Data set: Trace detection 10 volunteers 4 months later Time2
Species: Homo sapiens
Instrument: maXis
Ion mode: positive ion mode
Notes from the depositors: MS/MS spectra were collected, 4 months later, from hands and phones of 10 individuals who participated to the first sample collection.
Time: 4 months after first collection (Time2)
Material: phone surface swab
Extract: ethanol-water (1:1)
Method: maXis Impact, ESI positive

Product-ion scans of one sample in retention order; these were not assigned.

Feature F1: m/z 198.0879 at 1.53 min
strong (>30%): 84.961 89.886 124.972 125.059 133.970 135.944 136.995 138.952 146.031 150.939 154.995 158.970 166.104 170.054 176.071 179.107 180.950
medium (5-30%): 129.989 158.005

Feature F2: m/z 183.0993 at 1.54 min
strong (>30%): 183.099
medium (5-30%): 97.062 97.969 97.994 110.073 117.980 123.079 125.984 127.978 133.993 137.100 138.094 139.116 141.958 142.044 142.980 143.960 143.995 145.954 151.000 151.056 157.143 159.970 160.976 161.970 165.016 169.119 172.017 173.002 176.015
weak (<5%): 140.995 144.811 156.946 158.028 165.090 179.230

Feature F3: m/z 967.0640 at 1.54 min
strong (>30%): 921.998
medium (5-30%): 230.935 259.976 265.018 299.956 319.936 349.977 369.935 411.941 433.940 451.942 523.952 525.954 543.959 565.965 571.320 581.987 619.924 661.201 678.000 679.971 773.843 789.869 789.987 790.022 790.983 797.820 829.983 855.158 869.106 896.054 922.670 922.882 922.984 923.031 926.283

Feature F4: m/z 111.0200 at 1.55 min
strong (>30%): 86.027 88.019 97.951 100.014 102.034 109.017

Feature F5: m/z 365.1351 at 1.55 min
strong (>30%): 136.072 199.090 220.043 230.899 243.101 247.089 251.081 253.867 273.111 276.837 276.956 283.121 292.044 309.209 316.981 342.236 347.087 365.138
medium (5-30%): 253.129 280.875 306.942 317.183 327.016 343.891 347.988 363.308
weak (<5%): 149.096

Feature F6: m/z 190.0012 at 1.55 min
strong (>30%): 84.958 97.996 110.975 117.975 125.990 127.973 131.968 132.076 143.977 144.001 145.985 147.927 147.951 148.017 148.999 149.936 150.018 154.062 165.966 187.124

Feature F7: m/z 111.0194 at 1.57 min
strong (>30%): 79.018 88.005 88.022 88.957 89.004 91.022 97.009 98.006 99.011 100.014 100.999 101.105 106.012 109.038
medium (5-30%): 92.102 98.865 100.907

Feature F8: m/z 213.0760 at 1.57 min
strong (>30%): 84.960 125.984 136.072 139.991 143.997 150.075 155.139 160.089 162.005 167.019 171.988 172.976 180.124 189.988 195.946 213.076
medium (5-30%): 125.061 131.927 136.000 152.107 190.790 195.105 196.105 208.016

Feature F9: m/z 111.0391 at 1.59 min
strong (>30%): 79.017 87.000 88.022 90.008 93.071 97.007 100.012 109.015 111.042
medium (5-30%): 79.001 93.042 100.955 109.038

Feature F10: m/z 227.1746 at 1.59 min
strong (>30%): 114.090 115.093 177.028 186.002 187.002 227.174
medium (5-30%): 98.958 99.966 116.070 116.975 117.980 118.941 118.965 127.980 136.067 139.990 140.991 145.952 148.039 159.975 161.969 163.965 164.945 164.965 167.060 172.090 184.983 185.035 185.929 186.969 187.931 190.112 191.173 192.038 194.128 210.157

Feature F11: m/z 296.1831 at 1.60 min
strong (>30%): 111.122 127.074 182.074 183.099 239.102 257.249
medium (5-30%): 171.055 179.894 180.044 185.104 185.159 202.032 207.116 208.057 208.979 211.024 214.921 218.034 232.926 239.241 250.952 251.160 257.070 268.210 272.126 273.055 273.092 273.895 274.115 275.158 275.197 277.188 281.135 287.110
weak (<5%): 173.183 183.149

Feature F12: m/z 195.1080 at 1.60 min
strong (>30%): 136.071 171.068 180.038
medium (5-30%): 105.029 110.010 114.975 130.962 135.052 137.072 138.062 152.000 152.948 153.934 154.933 169.103 176.973 179.070 182.074
